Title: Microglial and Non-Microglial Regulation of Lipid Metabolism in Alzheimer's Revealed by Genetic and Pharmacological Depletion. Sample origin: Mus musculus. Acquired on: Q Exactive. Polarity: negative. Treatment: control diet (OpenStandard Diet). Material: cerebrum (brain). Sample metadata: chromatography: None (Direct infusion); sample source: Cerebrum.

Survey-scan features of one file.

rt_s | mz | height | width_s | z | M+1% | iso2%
141 | 937.804 | 1.9e4 | 6 | - | - | -
141 | 721.461 | 1.9e4 | 5 | - | - | -
141 | 958.919 | 1.9e4 | 6 | - | - | -
141 | 586.323 | 1.8e4 | 14 | - | - | -
141 | 866.588 | 1.8e4 | 6 | - | - | -
141 | 565.518 | 1.8e4 | 5 | - | - | -
141 | 571.289 | 1.8e4 | 10 | - | - | -
141 | 820.947 | 1.8e4 | 6 | - | - | -
141 | 936.839 | 1.8e4 | 13 | - | - | -
141 | 795.977 | 1.7e4 | 6 | 2 | 150 | -
141 | 586.349 | 1.7e4 | 5 | - | - | -
141 | 817.501 | 1.7e4 | 5 | - | - | -
141 | 666.442 | 1.6e4 | 10 | - | - | -
141 | 886.938 | 1.5e4 | 7 | - | - | -
142 | 739.379 | 2.5e4 | 6 | - | - | -
142 | 984.822 | 2.2e4 | 11 | - | - | -
142 | 871.532 | 2.0e4 | 5 | - | - | -
142 | 948.839 | 1.4e4 | 7 | - | - | -
142 | 604.324 | 2.2e4 | 10 | - | - | -
143 | 740.008 | 5.9e4 | 10 | 2 | 44 | -
143 | 788.972 | 5.7e4 | 8 | - | - | -
143 | 774.497 | 5.5e4 | 9 | - | - | -
143 | 809.551 | 5.5e4 | 9 | - | - | -
143 | 665.439 | 5.0e4 | 11 | - | - | -
143 | 876.621 | 5.0e4 | 8 | - | - | -
143 | 794.545 | 4.3e4 | 11 | 1 | 49 | -
143 | 758.969 | 4.1e4 | 3 | - | - | -
143 | 892.643 | 3.6e4 | 13 | - | - | -
143 | 738.959 | 3.5e4 | 12 | - | - | -
143 | 642.944 | 3.5e4 | 8 | - | - | -
143 | 868.948 | 3.4e4 | 12 | - | - | -
143 | 842.931 | 3.4e4 | 11 | - | - | -
143 | 749.530 | 3.3e4 | 5 | - | - | -
143 | 796.986 | 2.8e4 | 13 | 2 | 71 | -
143 | 904.946 | 2.6e4 | 15 | - | - | -
143 | 709.941 | 2.6e4 | 11 | - | - | -
143 | 785.993 | 2.6e4 | 14 | - | - | -
143 | 781.517 | 2.5e4 | 13 | - | - | -
143 | 633.331 | 2.4e4 | 10 | 1 | 57 | -
143 | 690.386 | 2.4e4 | 6 | - | - | -
143 | 976.782 | 2.1e4 | 7 | - | - | -
143 | 665.271 | 2.1e4 | 9 | - | - | -
143 | 733.963 | 2.0e4 | 6 | - | - | -
143 | 618.329 | 2.0e4 | 4 | - | - | -
143 | 699.978 | 2.0e4 | 11 | - | - | -
143 | 644.957 | 1.9e4 | 2 | - | - | -
143 | 841.566 | 1.8e4 | 5 | - | - | -
143 | 814.594 | 1.7e4 | 6 | - | - | -
143 | 645.448 | 1.6e4 | 6 | - | - | -
143 | 752.512 | 1.5e4 | 3 | 3 | 139 | -
143 | 686.855 | 1.5e4 | 9 | - | - | -
143 | 727.545 | 3.5e4 | 5 | - | - | -
143 | 806.528 | 3.1e4 | 8 | - | - | -
143 | 837.580 | 2.6e4 | 10 | - | - | -
143 | 818.580 | 2.5e4 | 9 | - | - | -
143 | 783.499 | 2.1e4 | 7 | - | - | -
143 | 802.406 | 1.4e4 | 2 | - | - | -
144 | 888.847 | 1.6e4 | 8 | - | - | -
145 | 720.857 | 4.0e4 | 9 | - | - | -
145 | 602.427 | 3.9e4 | 6 | - | - | -
145 | 721.962 | 3.4e4 | 11 | - | - | -
145 | 592.947 | 3.2e4 | 10 | - | - | -
145 | 710.950 | 3.0e4 | 11 | - | - | -
145 | 559.951 | 2.8e4 | 11 | - | - | -
145 | 704.404 | 2.8e4 | 10 | - | - | -
145 | 793.499 | 2.0e4 | 11 | - | - | -
145 | 690.942 | 1.7e4 | 3 | - | - | -
145 | 900.858 | 1.3e4 | 4 | - | - | -
146 | 581.513 | 2.7e4 | 13 | - | - | -
146 | 812.443 | 2.0e4 | 13 | - | - | -
147 | 784.986 | 6.0e4 | 10 | - | - | -
147 | 834.568 | 5.5e4 | 5 | - | - | -
147 | 796.510 | 3.6e4 | 10 | - | - | -
147 | 746.486 | 3.5e4 | 13 | - | - | -
147 | 835.487 | 3.2e4 | 7 | - | - | -
147 | 593.407 | 2.8e4 | 12 | - | - | -
147 | 795.515 | 2.8e4 | 6 | - | - | -
147 | 911.558 | 2.8e4 | 6 | - | - | -
147 | 792.542 | 2.5e4 | 6 | - | - | -
147 | 657.485 | 2.2e4 | 10 | - | - | -
147 | 784.512 | 2.1e4 | 4 | - | - | -
147 | 776.557 | 2.1e4 | 4 | - | - | -
147 | 778.573 | 2.1e4 | 10 | - | - | -
147 | 770.427 | 2.0e4 | 6 | - | - | -
147 | 853.576 | 2.0e4 | 8 | - | - | -
147 | 865.570 | 2.0e4 | 6 | - | - | -
147 | 794.568 | 1.9e4 | 10 | - | - | -
147 | 847.529 | 1.7e4 | 4 | - | - | -
147 | 775.933 | 1.7e4 | 5 | - | - | -
147 | 795.549 | 1.6e4 | 4 | - | - | -
147 | 866.590 | 1.6e4 | 5 | - | - | -
147 | 623.296 | 1.6e4 | 5 | - | - | -
147 | 564.342 | 1.6e4 | 5 | - | - | -
147 | 802.407 | 1.5e4 | 4 | - | - | -
147 | 720.399 | 1.5e4 | 6 | - | - | -
147 | 644.386 | 1.4e4 | 5 | - | - | -
147 | 768.528 | 1.4e4 | 7 | - | - | -
147 | 595.385 | 1.3e4 | 7 | - | - | -
147 | 856.605 | 1.2e4 | 4 | - | - | -
147 | 593.285 | 1.2e4 | 5 | - | - | -
148 | 762.500 | 6.1e4 | 4 | - | - | -
148 | 850.521 | 3.9e4 | 10 | - | - | -
148 | 948.839 | 2.1e4 | 6 | - | - | -
148 | 783.499 | 1.8e4 | 8 | - | - | -
148 | 610.956 | 1.4e4 | 7 | - | - | -
149 | 734.469 | 5.4e4 | 12 | - | - | -
149 | 712.986 | 4.5e4 | 13 | - | - | -
149 | 710.971 | 4.2e4 | 5 | 2 | 121 | -
149 | 714.497 | 4.1e4 | 14 | - | - | -
149 | 771.476 | 3.8e4 | 6 | - | - | -
149 | 876.934 | 3.5e4 | 4 | - | - | -
149 | 830.591 | 3.1e4 | 6 | - | - | -
149 | 722.511 | 2.8e4 | 3 | - | - | -
149 | 975.780 | 2.7e4 | 5 | - | - | -
149 | 841.499 | 2.6e4 | 6 | - | - | -
149 | 775.530 | 2.6e4 | 12 | - | - | -
149 | 845.608 | 2.5e4 | 13 | - | - | -
149 | 871.533 | 2.1e4 | 5 | - | - | -
149 | 860.542 | 2.0e4 | 14 | - | - | -
149 | 783.476 | 2.0e4 | 5 | - | - | -
149 | 937.939 | 1.8e4 | 12 | - | - | -
149 | 779.576 | 1.8e4 | 3 | - | - | -
149 | 599.319 | 1.6e4 | 5 | - | - | -
149 | 877.589 | 1.6e4 | 4 | - | - | -
149 | 835.583 | 1.6e4 | 13 | - | - | -
149 | 564.534 | 1.6e4 | 4 | - | - | -
149 | 983.811 | 1.5e4 | 9 | - | - | -
149 | 564.278 | 1.4e4 | 3 | - | - | -
149 | 882.848 | 1.4e4 | 7 | - | - | -
149 | 684.539 | 1.3e4 | 4 | - | - | -
149 | 997.825 | 1.3e4 | 2 | - | - | -
149 | 809.612 | 1.3e4 | 5 | - | - | -
149 | 742.938 | 2.6e4 | 12 | - | - | -
150 | 605.316 | 7.8e3 | 6 | - | - | -
152 | 892.615 | 5.1e4 | 3 | 1 | 55 | -
152 | 815.562 | 4.8e4 | 4 | - | - | -
152 | 876.621 | 4.5e4 | 4 | - | - | -
152 | 710.431 | 4.5e4 | 4 | - | - | -
152 | 850.521 | 4.3e4 | 4 | - | - | -
152 | 712.987 | 4.1e4 | 2 | - | - | -
152 | 721.462 | 3.8e4 | 3 | 2 | 105 | -
152 | 803.561 | 3.5e4 | 8 | - | - | -
152 | 870.620 | 3.4e4 | 4 | - | - | -
152 | 874.605 | 3.2e4 | 4 | - | - | -
152 | 699.477 | 3.1e4 | 3 | - | - | -
152 | 822.525 | 3.0e4 | 2 | - | - | -
152 | 744.553 | 2.8e4 | 4 | - | - | -
152 | 913.579 | 2.7e4 | 4 | 1 | 57 | -
152 | 837.580 | 2.2e4 | 4 | - | - | -
152 | 871.532 | 2.0e4 | 2 | - | - | -
152 | 783.979 | 1.9e4 | 4 | - | - | -
152 | 657.485 | 1.9e4 | 4 | - | - | -
152 | 770.426 | 1.8e4 | 4 | - | - | -
152 | 858.621 | 1.8e4 | 8 | - | - | -
152 | 866.590 | 1.8e4 | 2 | - | - | -
152 | 841.566 | 1.8e4 | 4 | - | - | -
152 | 814.594 | 1.7e4 | 5 | - | - | -
152 | 793.500 | 1.6e4 | 9 | - | - | -
152 | 768.528 | 1.6e4 | 4 | - | - | -
152 | 754.442 | 1.5e4 | 4 | - | - | -
152 | 571.350 | 1.5e4 | 6 | - | - | -
152 | 867.505 | 1.4e4 | 4 | - | - | -
152 | 649.406 | 1.4e4 | 4 | - | - | -
152 | 559.471 | 1.4e4 | 4 | - | - | -
152 | 831.594 | 1.3e4 | 5 | - | - | -
152 | 827.942 | 1.2e4 | 3 | - | - | -
154 | 575.316 | 4.4e3 | 4 | - | - | -
155 | 861.942 | 1.4e4 | 5 | - | - | -
155 | 725.937 | 1.4e4 | 5 | - | - | -
157 | 792.935 | 2.5e4 | 2 | - | - | -
157 | 700.483 | 1.9e4 | 3 | - | - | -
157 | 984.821 | 1.4e4 | 7 | - | - | -
157 | 662.338 | 1.1e4 | 4 | - | - | -
157 | 567.272 | 1.1e4 | 7 | - | - | -
157 | 960.933 | 6.2e4 | 2 | - | - | -
157 | 830.532 | 5.9e4 | 3 | 1 | 53 | -
157 | 860.589 | 5.9e4 | 3 | - | - | -
157 | 905.619 | 5.7e4 | 3 | - | - | -
157 | 712.484 | 5.7e4 | 4 | 2 | 80 | -
157 | 709.368 | 5.5e4 | 2 | - | - | -
157 | 800.542 | 5.4e4 | 2 | - | - | -
157 | 974.829 | 5.4e4 | 2 | - | - | -
157 | 710.432 | 5.4e4 | 3 | - | - | -
157 | 788.972 | 5.4e4 | 2 | 2 | 50 | -
157 | 801.403 | 5.3e4 | 4 | - | - | -
157 | 770.950 | 5.2e4 | 5 | - | - | -
157 | 721.335 | 5.2e4 | 2 | 1 | 33 | -
157 | 643.382 | 5.1e4 | 2 | 1 | 28 | -
157 | 759.476 | 5.1e4 | 3 | 2 | 96 | -
157 | 699.495 | 5.1e4 | 2 | 1 | 46 | -
157 | 892.616 | 4.9e4 | 3 | 1 | 53 | -
157 | 943.538 | 4.7e4 | 3 | 1 | 75 | -
157 | 836.941 | 4.6e4 | 4 | - | - | -
157 | 720.857 | 4.6e4 | 5 | - | - | -
157 | 941.802 | 4.5e4 | 3 | - | - | -
157 | 810.943 | 4.4e4 | 2 | - | - | -
157 | 772.526 | 4.3e4 | 2 | - | - | -
157 | 942.924 | 4.3e4 | 3 | - | - | -
157 | 876.934 | 4.0e4 | 5 | - | - | -
157 | 917.486 | 3.8e4 | 4 | - | - | -
157 | 771.476 | 3.6e4 | 2 | 2 | 65 | -
157 | 722.468 | 3.5e4 | 2 | 2 | 123 | -
157 | 660.952 | 3.5e4 | 3 | - | - | -
157 | 776.940 | 3.5e4 | 5 | - | - | -
157 | 976.927 | 3.5e4 | 2 | - | - | -
157 | 764.521 | 3.4e4 | 2 | - | - | -
157 | 726.944 | 3.4e4 | 3 | - | - | -
157 | 659.548 | 3.3e4 | 3 | - | - | -
157 | 746.468 | 3.3e4 | 3 | 2 | 94 | -
157 | 739.379 | 3.3e4 | 5 | - | - | -
157 | 646.360 | 3.3e4 | 3 | - | - | -
157 | 703.402 | 3.2e4 | 3 | 1 | 69 | -
157 | 842.931 | 3.2e4 | 2 | - | - | -
157 | 804.952 | 3.1e4 | 5 | - | - | -
157 | 841.499 | 3.1e4 | 3 | - | - | -
157 | 975.779 | 3.1e4 | 3 | - | - | -
157 | 759.534 | 3.1e4 | 2 | - | - | -
157 | 860.543 | 3.0e4 | 3 | - | - | -
157 | 843.592 | 3.0e4 | 4 | - | - | -
157 | 721.461 | 3.0e4 | 2 | - | - | -
157 | 557.309 | 3.0e4 | 3 | - | - | -
157 | 794.947 | 2.9e4 | 5 | - | - | -
157 | 812.578 | 2.9e4 | 3 | - | - | -
157 | 982.862 | 2.9e4 | 3 | - | - | -
157 | 973.549 | 2.9e4 | 4 | - | - | -
157 | 855.499 | 2.8e4 | 3 | - | - | -
157 | 710.950 | 2.8e4 | 4 | - | - | -
157 | 796.986 | 2.7e4 | 8 | - | - | -
157 | 581.512 | 2.7e4 | 3 | - | - | -
157 | 685.515 | 2.7e4 | 3 | - | - | -
157 | 877.624 | 2.7e4 | 4 | - | - | -
157 | 598.358 | 2.7e4 | 3 | - | - | -
157 | 968.941 | 2.7e4 | 5 | - | - | -
157 | 971.939 | 2.6e4 | 3 | - | - | -
157 | 770.425 | 2.6e4 | 3 | - | - | -
157 | 908.638 | 2.6e4 | 8 | - | - | -
157 | 738.959 | 2.6e4 | 3 | - | - | -
157 | 784.511 | 2.6e4 | 3 | - | - | -
157 | 716.521 | 2.6e4 | 4 | - | - | -
157 | 596.469 | 2.5e4 | 5 | - | - | -
157 | 587.318 | 2.5e4 | 3 | - | - | -
157 | 553.279 | 2.4e4 | 3 | - | - | -
157 | 908.923 | 2.4e4 | 2 | - | - | -
157 | 830.590 | 2.4e4 | 4 | - | - | -
157 | 758.495 | 2.4e4 | 2 | - | - | -
157 | 862.554 | 2.4e4 | 5 | - | - | -
157 | 782.432 | 2.3e4 | 3 | - | - | -
157 | 709.941 | 2.3e4 | 3 | - | - | -
157 | 902.636 | 2.3e4 | 9 | - | - | -
157 | 795.476 | 2.2e4 | 4 | - | - | -
157 | 818.532 | 2.2e4 | 4 | - | - | -
157 | 913.528 | 2.2e4 | 4 | - | - | -
157 | 966.849 | 2.2e4 | 3 | - | - | -
157 | 609.948 | 2.1e4 | 5 | - | - | -
157 | 853.576 | 2.1e4 | 4 | - | - | -
157 | 744.951 | 2.1e4 | 7 | - | - | -
157 | 910.936 | 2.0e4 | 7 | - | - | -
157 | 794.568 | 2.0e4 | 9 | - | - | -
157 | 711.365 | 2.0e4 | 4 | - | - | -
157 | 704.959 | 1.9e4 | 8 | - | - | -
157 | 722.506 | 1.9e4 | 5 | - | - | -
157 | 768.955 | 1.9e4 | 5 | - | - | -
157 | 733.414 | 1.9e4 | 6 | - | - | -
157 | 684.540 | 1.9e4 | 5 | - | - | -
157 | 875.609 | 1.9e4 | 6 | - | - | -
157 | 823.530 | 1.8e4 | 4 | - | - | -
157 | 783.978 | 1.8e4 | 3 | - | - | -
157 | 900.857 | 1.8e4 | 5 | - | - | -
157 | 758.469 | 1.8e4 | 4 | - | - | -
157 | 882.847 | 1.8e4 | 5 | - | - | -
157 | 584.416 | 1.8e4 | 3 | - | - | -
157 | 752.846 | 1.7e4 | 6 | - | - | -
157 | 625.942 | 1.7e4 | 3 | - | - | -
157 | 617.330 | 1.6e4 | 5 | 1 | 52 | -
157 | 856.604 | 1.5e4 | 2 | - | - | -
157 | 606.377 | 1.5e4 | 8 | - | - | -
157 | 690.943 | 1.5e4 | 3 | - | - | -
157 | 721.479 | 1.5e4 | 3 | - | - | -
157 | 624.951 | 1.4e4 | 4 | - | - | -
157 | 894.941 | 1.4e4 | 6 | - | - | -
157 | 580.961 | 1.3e4 | 3 | - | - | -
157 | 844.944 | 1.3e4 | 5 | - | - | -
158 | 710.468 | 5.2e4 | 3 | 2 | 84 | -
158 | 665.438 | 4.3e4 | 4 | 1 | 33 | -
158 | 559.951 | 3.4e4 | 7 | - | - | -
158 | 796.511 | 3.0e4 | 3 | - | - | -
158 | 594.961 | 2.3e4 | 5 | - | - | -
158 | 626.949 | 2.0e4 | 3 | - | - | -
158 | 736.439 | 2.0e4 | 4 | - | - | -
158 | 958.919 | 1.9e4 | 4 | - | - | -
158 | 557.334 | 1.7e4 | 4 | - | - | -
158 | 595.887 | 8.7e3 | 4 | - | - | -
158 | 774.961 | 7.4e3 | 4 | - | - | -
159 | 813.581 | 1.3e4 | 5 | - | - | -
159 | 901.541 | 1.5e4 | 3 | - | - | -
161 | 974.785 | 5.5e4 | 3 | - | - | -
164 | 616.142 | 7.9e2 | 7 | - | - | -
164 | 616.065 | 8.0e2 | 7 | - | - | -
165 | 616.074 | 7.6e2 | 8 | - | - | -
165 | 616.056 | 7.4e2 | 13 | - | - | -
166 | 616.013 | 8.5e2 | 10 | - | - | -
166 | 616.024 | 7.8e2 | 10 | - | - | -
167 | 616.006 | 8.7e2 | 9 | - | - | -
169 | 615.997 | 7.8e2 | 9 | - | - | -
169 | 615.977 | 8.1e2 | 6 | - | - | -
169 | 615.987 | 7.3e2 | 9 | - | - | -
170 | 615.968 | 7.5e2 | 8 | - | - | -
170 | 615.948 | 7.5e2 | 9 | - | - | -
171 | 615.957 | 8.1e2 | 7 | - | - | -
171 | 615.936 | 8.4e2 | 6 | - | - | -
172 | 615.926 | 8.5e2 | 6 | - | - | -
174 | 677.567 | 2.0e2 | 13 | - | - | -
175 | 615.901 | 1.3e3 | 2 | - | - | -
176 | 605.237 | 5.8e4 | 2 | - | - | -
176 | 633.166 | 5.5e4 | 2 | - | - | -
176 | 783.274 | 5.3e4 | 2 | - | - | -
176 | 635.163 | 5.2e4 | 2 | - | - | -
176 | 577.204 | 5.2e4 | 2 | - | - | -
176 | 733.300 | 4.9e4 | 2 | - | - | -
176 | 609.224 | 4.1e4 | 2 | - | - | -
176 | 565.048 | 4.0e4 | 3 | - | - | -
176 | 568.968 | 3.6e4 | 4 | - | - | -
176 | 563.166 | 3.6e4 | 2 | - | - | -
176 | 557.203 | 3.3e4 | 3 | - | - | -
176 | 627.191 | 3.2e4 | 2 | - | - | -
176 | 618.965 | 3.1e4 | 3 | - | - | -
176 | 624.210 | 3.0e4 | 2 | - | - | -
176 | 659.285 | 2.9e4 | 2 | - | - | -
176 | 569.238 | 2.8e4 | 2 | - | - | -
176 | 563.051 | 2.7e4 | 3 | - | - | -
176 | 653.285 | 2.6e4 | 2 | - | - | -
176 | 608.231 | 2.5e4 | 2 | - | - | -
176 | 649.207 | 2.5e4 | 2 | - | - | -
176 | 777.309 | 2.4e4 | 2 | - | - | -
176 | 684.957 | 2.4e4 | 4 | - | - | -
176 | 599.197 | 2.0e4 | 3 | - | - | -
176 | 554.071 | 1.9e4 | 4 | - | - | -
176 | 633.151 | 1.6e4 | 2 | - | - | -
176 | 634.960 | 1.5e4 | 4 | - | - | -
176 | 611.214 | 1.5e4 | 3 | - | - | -
176 | 807.327 | 1.2e4 | 2 | - | - | -
177 | 687.304 | 1.9e4 | 4 | - | - | -
177 | 626.207 | 1.5e4 | 2 | - | - | -
177 | 584.964 | 1.4e4 | 4 | - | - | -
177 | 574.955 | 1.1e4 | 6 | - | - | -
177 | 613.213 | 8.3e3 | 3 | - | - | -
178 | 768.529 | 2.9e4 | 6 | - | - | -
178 | 600.388 | 1.6e4 | 6 | - | - | -
178 | 581.285 | 1.3e4 | 4 | - | - | -
178 | 567.045 | 1.2e4 | 4 | 3 | 77 | -
178 | 599.214 | 1.2e4 | 4 | - | - | -
178 | 552.973 | 1.0e4 | 4 | - | - | -
178 | 936.839 | 1.7e4 | 11 | - | - | -
178 | 822.577 | 1.7e4 | 2 | - | - | -
178 | 844.641 | 1.6e4 | 2 | - | - | -
178 | 632.377 | 1.6e4 | 12 | - | - | -
178 | 861.943 | 1.5e4 | 4 | - | - | -
178 | 597.404 | 1.5e4 | 10 | - | - | -
178 | 575.214 | 1.1e4 | 5 | - | - | -
178 | 826.515 | 1.1e4 | 5 | - | - | -
178 | 601.212 | 1.1e4 | 5 | - | - | -
178 | 789.977 | 7.9e3 | 3 | - | - | -
179 | 900.858 | 1.6e4 | 10 | - | - | -
179 | 709.485 | 1.1e4 | 6 | - | - | -
179 | 672.459 | 1.0e4 | 6 | - | - | -
179 | 790.937 | 1.0e4 | 6 | - | - | -
179 | 736.949 | 9.5e3 | 5 | - | - | -
179 | 856.929 | 9.0e3 | 4 | - | - | -
179 | 878.929 | 6.2e3 | 6 | - | - | -
180 | 611.282 | 1.1e4 | 5 | - | - | -
180 | 564.293 | 8.9e3 | 4 | - | - | -
180 | 646.274 | 8.5e3 | 4 | - | - | -
181 | 552.271 | 4.4e4 | 10 | 1 | 36 | -
181 | 993.926 | 1.0e4 | 4 | - | - | -
181 | 578.068 | 1.2e4 | 10 | - | - | -
181 | 776.558 | 1.2e4 | 4 | - | - | -
181 | 789.475 | 1.2e4 | 3 | - | - | -
181 | 571.349 | 9.5e3 | 7 | - | - | -
181 | 729.561 | 8.9e3 | 4 | - | - | -
182 | 597.385 | 1.2e4 | 5 | - | - | -
182 | 769.533 | 1.1e4 | 7 | - | - | -
182 | 603.250 | 1.1e4 | 4 | - | - | -
182 | 739.169 | 9.8e3 | 2 | - | - | -
183 | 646.360 | 1.5e4 | 7 | - | - | -
183 | 754.573 | 8.9e3 | 5 | - | - | -
184 | 624.952 | 1.4e4 | 16 | - | - | -
184 | 765.524 | 1.1e4 | 4 | - | - | -
184 | 770.426 | 3.9e4 | 12 | 1 | 45 | -
184 | 703.403 | 2.6e4 | 10 | - | - | -
184 | 749.527 | 2.1e4 | 12 | - | - | -
184 | 940.828 | 2.1e4 | 10 | - | - | -
184 | 729.455 | 1.4e4 | 5 | - | - | -
184 | 865.572 | 1.2e4 | 7 | - | - | -
184 | 856.928 | 1.1e4 | 6 | - | - | -
184 | 742.384 | 1.1e4 | 4 | - | - | -
185 | 678.463 | 2.9e4 | 9 | - | - | -
185 | 587.319 | 2.6e4 | 4 | - | - | -
185 | 623.295 | 2.2e4 | 5 | - | - | -
185 | 759.464 | 2.2e4 | 4 | - | - | -
185 | 678.402 | 2.1e4 | 6 | - | - | -
